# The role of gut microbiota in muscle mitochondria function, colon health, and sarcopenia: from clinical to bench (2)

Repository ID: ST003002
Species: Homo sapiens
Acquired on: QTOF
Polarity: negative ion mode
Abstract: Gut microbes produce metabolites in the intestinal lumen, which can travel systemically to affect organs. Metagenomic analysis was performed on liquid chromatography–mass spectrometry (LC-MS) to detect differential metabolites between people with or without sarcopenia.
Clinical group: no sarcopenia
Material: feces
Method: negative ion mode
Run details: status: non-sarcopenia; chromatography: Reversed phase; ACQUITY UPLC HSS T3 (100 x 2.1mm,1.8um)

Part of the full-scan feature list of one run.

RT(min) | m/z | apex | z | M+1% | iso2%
1.81 | 244.130 | 1.3e3 | - | - | -
1.81 | 246.075 | 5.7e2 | - | - | -
1.81 | 430.194 | 3.3e2 | - | - | -
1.82 | 284.021 | 6.0e2 | - | - | -
1.82 | 254.975 | 4.9e2 | - | - | -
1.82 | 103.055 | 4.5e2 | - | - | -
1.82 | 123.902 | 4.4e2 | - | - | -
1.82 | 324.913 | 3.7e2 | - | - | -
1.82 | 326.910 | 3.7e2 | - | - | -
1.82 | 293.114 | 8.0e2 | - | - | -
1.82 | 222.030 | 6.3e2 | - | - | -
1.82 | 249.049 | 5.0e2 | - | - | -
1.82 | 322.061 | 3.4e2 | - | - | -
1.82 | 480.029 | 2.9e2 | - | - | -
1.83 | 122.894 | 1.2e3 | - | - | -
1.83 | 202.072 | 3.7e2 | - | - | -
1.84 | 409.149 | 5.6e2 | - | - | -
1.85 | 270.145 | 9.2e2 | - | - | -
1.85 | 175.061 | 6.1e2 | - | - | -
1.85 | 289.119 | 5.6e2 | - | - | -
1.86 | 197.764 | 3.3e2 | - | - | -
1.87 | 130.088 | 3.9e2 | - | - | -
1.87 | 173.082 | 1.1e3 | - | - | -
1.88 | 241.082 | 4.3e2 | - | - | -
1.89 | 291.988 | 5.3e2 | - | - | -
1.89 | 316.151 | 3.0e2 | - | - | -
1.90 | 241.920 | 4.7e2 | - | - | -
1.91 | 179.039 | 5.4e2 | - | - | -
1.91 | 330.167 | 2.6e2 | - | - | -
1.91 | 245.895 | 3.4e2 | - | - | -
1.92 | 279.135 | 5.6e2 | - | - | -
1.92 | 199.108 | 3.4e2 | - | - | -
1.92 | 124.041 | 2.3e2 | - | - | -
1.93 | 240.051 | 5.2e2 | - | - | -
1.93 | 227.904 | 3.4e2 | - | - | -
1.94 | 288.156 | 4.8e2 | - | - | -
1.96 | 165.913 | 6.9e2 | - | - | -
1.96 | 283.039 | 5.9e2 | - | - | -
1.96 | 130.943 | 5.1e2 | - | - | -
1.96 | 359.074 | 4.7e2 | - | - | -
1.96 | 167.909 | 3.7e2 | - | - | -
1.96 | 235.108 | 2.8e2 | - | - | -
1.97 | 147.067 | 6.7e2 | - | - | -
1.97 | 184.885 | 4.6e2 | - | - | -
1.97 | 195.769 | 3.4e2 | - | - | -
1.98 | 379.058 | 7.5e2 | - | - | -
1.99 | 358.976 | 3.8e2 | - | - | -
1.99 | 267.941 | 3.1e2 | - | - | -
2.00 | 193.816 | 3.4e2 | - | - | -
2.01 | 384.934 | 4.0e2 | - | - | -
2.01 | 144.045 | 6.7e2 | - | - | -
2.01 | 161.082 | 5.3e2 | - | - | -
2.01 | 277.119 | 4.5e2 | - | - | -
2.01 | 110.984 | 3.0e2 | - | - | -
2.02 | 188.036 | 3.3e2 | - | - | -
2.03 | 293.873 | 8.6e2 | - | - | -
2.03 | 250.983 | 4.0e2 | - | - | -
2.04 | 291.876 | 8.9e2 | - | - | -
2.04 | 257.897 | 6.9e2 | - | - | -
2.04 | 393.893 | 3.4e2 | - | - | -
2.04 | 232.028 | 3.1e2 | - | - | -
2.04 | 216.012 | 3.0e2 | - | - | -
2.05 | 113.025 | 6.1e2 | - | - | -
2.05 | 221.094 | 4.5e2 | - | - | -
2.05 | 97.961 | 3.8e2 | - | - | -
2.06 | 146.083 | 1.1e3 | - | - | -
2.06 | 306.991 | 1.1e3 | - | - | -
2.06 | 380.940 | 9.0e2 | - | - | -
2.06 | 344.965 | 6.2e2 | - | - | -
2.06 | 303.080 | 4.5e2 | - | - | -
2.06 | 330.167 | 4.4e2 | - | - | -
2.06 | 328.151 | 3.6e2 | - | - | -
2.06 | 338.052 | 3.5e2 | - | - | -
2.06 | 342.968 | 8.8e2 | - | - | -
2.06 | 378.944 | 7.4e2 | - | - | -
2.06 | 281.100 | 7.0e2 | - | - | -
2.06 | 88.041 | 5.7e2 | - | - | -
2.06 | 157.863 | 4.2e2 | - | - | -
2.06 | 271.015 | 4.1e2 | - | - | -
2.09 | 346.161 | 5.1e2 | - | - | -
2.10 | 181.839 | 4.3e2 | - | - | -
2.10 | 124.891 | 4.2e2 | - | - | -
2.10 | 227.904 | 3.2e2 | - | - | -
2.10 | 254.949 | 2.9e2 | - | - | -
2.11 | 245.895 | 3.8e2 | - | - | -
2.11 | 186.857 | 2.8e2 | - | - | -
2.12 | 251.103 | 4.8e2 | - | - | -
2.12 | 271.129 | 3.9e2 | - | - | -
2.13 | 245.114 | 4.2e2 | - | - | -
2.13 | 315.167 | 3.2e2 | - | - | -
2.13 | 166.866 | 2.8e2 | - | - | -
2.14 | 203.056 | 4.7e2 | - | - | -
2.15 | 187.861 | 6.5e2 | - | - | -
2.15 | 278.114 | 3.8e2 | - | - | -
2.16 | 119.948 | 3.0e2 | - | - | -
2.16 | 185.875 | 3.6e2 | - | - | -
2.17 | 243.897 | 5.5e2 | - | - | -
2.17 | 316.151 | 4.6e2 | - | - | -
2.17 | 292.130 | 4.2e2 | - | - | -
2.17 | 373.172 | 4.1e2 | - | - | -
